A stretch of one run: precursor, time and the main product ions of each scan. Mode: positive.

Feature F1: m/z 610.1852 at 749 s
s (30-100%) at m/z 239.0961; 285.0117; 299.0626; 355.0708; 356.0725.
m (10-30%) at m/z 149.0479; 167.0558; 221.0854; 266.9999; 281.0534; 286.0151; 300.0657; 357.0681; 400.9861; 415.0355; 418.9964.
w (0-10%) at m/z 222.0871; 240.0952.

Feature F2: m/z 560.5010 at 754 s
s (30-100%) at m/z 560.4996.
w (0-10%) at m/z 66.0200; 178.7970; 184.0744; 209.1243; 330.8518; 365.0276; 384.1353; 409.9291; 458.2895; 500.4126; 515.3165; 515.4065; 516.3276; 517.3082; 558.2776; 558.4680; 558.5829.

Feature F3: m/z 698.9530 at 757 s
s (30-100%) at m/z 560.5062; 561.5107.
m (10-30%) at m/z 97.0765; 181.1178; 184.0779; 203.1292; 216.9471; 253.0664; 261.1927; 351.1867; 381.2641; 476.3084; 505.3360; 517.0753; 545.4756; 560.4473; 560.5591; 639.5135.

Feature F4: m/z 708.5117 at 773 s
s (30-100%) at m/z 495.2665; 551.3292; 552.3318; 607.3923; 608.3917; 663.4520; 664.4578.
m (10-30%) at m/z 190.1258; 434.2851; 439.2012; 462.2883; 496.2769; 551.4040; 553.3332; 609.4040; 665.4653; 705.4496; 705.5200.

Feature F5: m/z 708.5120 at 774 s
s (30-100%) at m/z 495.2692; 551.3276; 607.3918; 663.4543.
m (10-30%) at m/z 439.2060; 496.2737; 497.2812; 552.3356; 608.3947; 609.4081; 664.4582; 665.4738; 705.5223; 708.5070.
w (0-10%) at m/z 184.0724; 304.1508; 553.3306; 564.5163.

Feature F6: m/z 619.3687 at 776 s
s (30-100%) at m/z 619.3636.
m (10-30%) at m/z 226.9651; 240.9654; 256.2335; 476.0131; 510.3528; 573.3604; 615.4721; 616.4588; 616.5753; 617.4310.
w (0-10%) at m/z 117.0924; 177.0926; 249.2151; 420.3475; 540.0134; 560.4233; 617.5105.

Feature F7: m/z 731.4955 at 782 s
s (30-100%) at m/z 686.4385; 687.4435.
m (10-30%) at m/z 685.4396; 688.4443.
w (0-10%) at m/z 184.0748; 542.8406; 565.4409; 572.5391; 586.9695; 607.3857; 608.4313; 618.5129; 663.4663; 686.5568; 689.4427; 705.4514; 729.5545; 731.4912.

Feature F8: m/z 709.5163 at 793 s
s (30-100%) at m/z 120.9684; 184.0737; 495.2670; 496.2740; 551.3289; 552.3324; 607.3948; 663.4515; 664.4688.
m (10-30%) at m/z 95.0832; 164.0110; 226.9543; 496.8369; 534.9736; 550.2538; 608.4026; 609.3860; 665.4628.

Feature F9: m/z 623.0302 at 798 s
s (30-100%) at m/z 117.9606; 264.2717; 282.2895; 455.9800; 476.0023; 477.9897; 540.0094; 558.0087; 623.0318.
m (10-30%) at m/z 115.0916; 197.0663; 238.8619; 268.8451; 292.9265; 311.3233; 395.9624; 411.9808; 619.3629.

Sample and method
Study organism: Homo sapiens
Instrument: maXis
Preparation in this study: Isolates cultured in artificial sputum medium in multiwell plates, extracted and analysed by LC-MS/MS on a maXis qTOF.
Medium: artificial sputum medium
Material: culture
Project: CF Strains ASM Media
Tags: Cystic Fibrosis, isolates, pathogen
MassIVE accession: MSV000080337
